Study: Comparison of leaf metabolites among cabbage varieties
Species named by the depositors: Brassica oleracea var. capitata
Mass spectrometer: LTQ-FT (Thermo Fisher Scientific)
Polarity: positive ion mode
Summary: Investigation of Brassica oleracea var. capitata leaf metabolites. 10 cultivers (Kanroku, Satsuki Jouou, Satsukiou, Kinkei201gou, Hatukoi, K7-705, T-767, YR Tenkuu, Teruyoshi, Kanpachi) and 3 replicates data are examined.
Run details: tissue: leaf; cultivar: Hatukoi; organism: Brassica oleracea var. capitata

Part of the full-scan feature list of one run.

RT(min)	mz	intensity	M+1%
44.36	235.180	5.5e5	-
44.39	378.035	7.0e5	14
44.42	685.480	2.7e5	-
44.42	613.483	1.5e5	-
44.42	377.041	1.4e5	-
44.45	236.184	1.1e5	-
44.60	235.180	5.5e5	22
44.63	711.496	1.3e5	-
44.66	378.035	6.9e5	-
44.69	686.484	9.8e4	-
44.95	712.500	7.5e4	-
44.98	378.035	6.7e5	14
44.98	235.180	5.4e5	-
45.04	716.568	1.0e5	44
45.10	235.180	5.4e5	-
45.13	380.033	1.8e5	-
45.19	236.184	1.1e5	-
45.30	235.180	5.4e5	23
45.33	377.041	1.3e5	-
45.54	378.035	6.7e5	-
45.66	380.032	2.2e5	19
45.72	235.180	5.5e5	23
45.81	377.041	1.3e5	5
45.98	377.041	1.3e5	-
46.10	724.492	1.4e5	-
46.10	540.947	6.5e4	-
46.13	236.184	1.2e5	-
46.16	378.035	7.3e5	-
46.57	378.035	6.6e5	-
46.60	236.184	1.2e5	-
46.66	379.038	9.5e4	-
46.72	380.032	2.1e5	-
46.72	708.468	1.3e5	-
46.93	236.184	1.1e5	-
47.07	378.035	7.2e5	-
47.07	380.032	2.1e5	-
47.07	377.041	1.3e5	-
47.10	235.180	5.7e5	-
47.10	707.465	3.1e5	-
47.19	235.180	5.7e5	-
47.19	380.032	2.1e5	-
47.34	378.035	7.3e5	14
47.34	235.180	5.7e5	-
47.43	236.184	1.4e5	-
47.64	702.507	8.6e4	-
47.70	378.035	7.5e5	13
47.70	235.180	5.9e5	23
47.70	377.041	1.3e5	8
47.70	540.612	8.5e4	-
47.91	236.184	1.3e5	-
47.94	380.032	2.2e5	-
47.94	379.038	1.0e5	-
48.06	378.035	7.4e5	-
48.06	235.180	6.0e5	-
48.12	716.568	3.0e5	38
48.27	378.035	7.2e5	-
48.45	235.180	6.2e5	18
48.45	377.041	1.4e5	-
48.54	377.041	1.4e5	-
48.64	235.180	5.9e5	23
48.67	379.038	1.1e5	-
48.82	377.041	1.4e5	-
48.88	236.184	1.2e5	-
49.04	235.180	5.7e5	-
49.04	235.176	8.2e4	-
49.22	236.184	1.2e5	6
49.38	378.035	7.6e5	13
49.38	236.184	1.2e5	-
49.59	380.032	2.3e5	-
49.59	585.452	1.5e5	38
49.59	747.505	6.6e4	45
49.62	378.035	7.5e5	-
49.62	764.531	1.7e5	56
49.62	377.041	1.4e5	-
49.71	380.032	2.1e5	21
49.71	236.184	1.3e5	-
49.83	236.184	1.2e5	-
49.95	235.180	6.0e5	6
50.13	378.035	7.6e5	15
50.19	377.041	1.4e5	-
50.38	732.562	6.4e5	40
50.38	377.041	1.5e5	-
50.65	379.038	1.1e5	22
50.68	235.180	5.8e5	24
50.77	378.035	7.7e5	-
50.77	235.180	6.1e5	23
50.77	377.041	1.5e5	-
50.88	236.184	1.5e5	-
50.88	377.041	1.4e5	-
50.91	780.555	1.1e5	-
50.94	235.180	6.3e5	20
51.06	235.180	6.3e5	20
51.12	378.035	8.8e5	-
51.17	235.180	6.5e5	2
51.20	236.184	1.3e5	-
51.29	379.038	1.1e5	24
51.32	732.562	4.5e5	38
51.38	377.041	1.6e5	-
51.50	378.035	8.9e5	-
51.53	235.180	6.6e5	-
51.76	235.180	7.3e5	22
51.79	378.035	9.1e5	-
51.79	380.032	2.8e5	-
51.79	391.284	1.1e5	27
51.85	236.184	1.7e5	-
51.93	235.180	7.0e5	-
51.93	377.041	1.7e5	7
51.93	842.673	1.6e5	49
52.27	380.032	2.3e5	-
52.27	379.038	1.2e5	-
52.36	794.578	7.3e4	42
52.46	378.035	7.3e5	-
52.51	608.307	7.8e4	-
52.53	607.291	2.4e6	44
52.53	236.184	1.4e5	-
52.58	724.371	6.6e4	-
52.77	235.180	5.9e5	23
52.77	1125.687	1.9e5	-
52.80	378.035	7.1e5	14
52.80	1123.606	9.2e4	-
52.99	380.032	2.1e5	20
53.02	1123.680	8.2e5	68
53.02	235.180	6.2e5	23
53.02	1139.654	1.7e5	-
53.12	377.041	1.2e5	5
53.24	1140.658	1.2e5	-
53.29	380.032	2.1e5	-
53.29	236.184	1.4e5	-
53.37	378.035	6.9e5	-
53.37	726.360	1.2e5	38
53.55	378.035	6.8e5	14
53.68	599.409	9.7e4	40
53.73	379.038	9.0e4	-
53.89	235.180	5.9e5	-
53.89	380.032	1.9e5	-
53.91	378.035	6.6e5	-
54.07	378.035	6.4e5	15
54.07	377.041	1.2e5	21
54.31	235.180	6.0e5	21
54.39	378.035	6.2e5	-
54.39	871.574	1.4e5	58
54.55	380.032	1.7e5	-
54.57	236.184	1.2e5	-
54.68	380.032	1.9e5	19
54.71	235.180	6.1e5	21
54.76	377.041	1.1e5	-
54.95	378.035	6.1e5	-
55.06	376.038	1.9e6	15
55.06	235.180	9.2e5	19
55.06	540.613	7.2e5	67
55.06	380.032	5.2e5	-
55.06	308.000	2.1e5	-
55.06	382.029	7.7e4	-
55.06	811.401	7.6e4	-
55.06	610.260	7.3e4	21
55.06	1360.764	7.2e4	-
55.06	545.944	6.4e4	-
55.11	236.184	1.8e5	-
55.14	811.921	1.4e5	11
55.14	309.004	1.2e5	7
55.16	609.238	1.0e5	24
55.16	1361.265	9.7e4	91
55.16	810.339	6.4e4	78
55.19	308.002	1.2e6	14
55.19	311.995	3.0e5	-
55.19	611.288	1.9e5	16
55.19	235.183	9.9e4	-
55.26	308.000	9.5e5	17
55.50	235.180	3.7e5	-
55.50	311.995	2.5e5	15
55.50	309.004	1.4e5	-
55.50	265.954	8.3e4	-
55.50	267.951	8.1e4	-
55.53	609.292	1.6e5	-
55.72	311.995	2.2e5	21
55.75	235.180	3.6e5	-
55.82	307.998	1.5e5	-
55.82	376.038	1.3e5	-
55.82	235.179	7.0e4	-
55.94	609.293	1.6e5	-
55.94	267.951	8.7e4	-
55.97	308.001	1.0e6	-
55.97	235.180	3.8e5	19
55.97	378.035	1.6e5	-
55.97	311.001	1.5e5	-
55.97	540.947	1.1e5	-
55.97	265.954	8.8e4	-
55.97	810.438	8.7e4	42
55.97	609.238	7.6e4	18
55.99	376.038	1.7e5	-
56.04	265.954	8.7e4	9
56.19	235.180	3.7e5	-
56.29	308.001	9.6e5	13
56.29	311.995	2.5e5	-
56.31	235.180	3.8e5	-
56.31	376.038	1.7e5	-
56.31	311.001	1.4e5	-
56.34	378.035	1.6e5	-
56.34	267.951	8.4e4	-
56.36	235.181	2.6e5	-
56.46	308.001	1.0e6	16
56.46	236.184	8.1e4	-
56.46	235.179	8.1e4	-
56.58	235.180	3.8e5	18
56.58	311.995	2.6e5	16
56.58	609.293	1.7e5	-
56.58	376.039	1.6e5	16
56.58	309.004	1.4e5	-
56.58	310.002	7.4e4	-
56.61	267.951	9.8e4	-
56.61	609.238	7.0e4	-
56.71	308.001	8.4e5	13
56.86	311.995	2.9e5	-
56.86	376.039	1.8e5	-
56.86	311.002	1.4e5	-
56.86	310.002	8.0e4	17
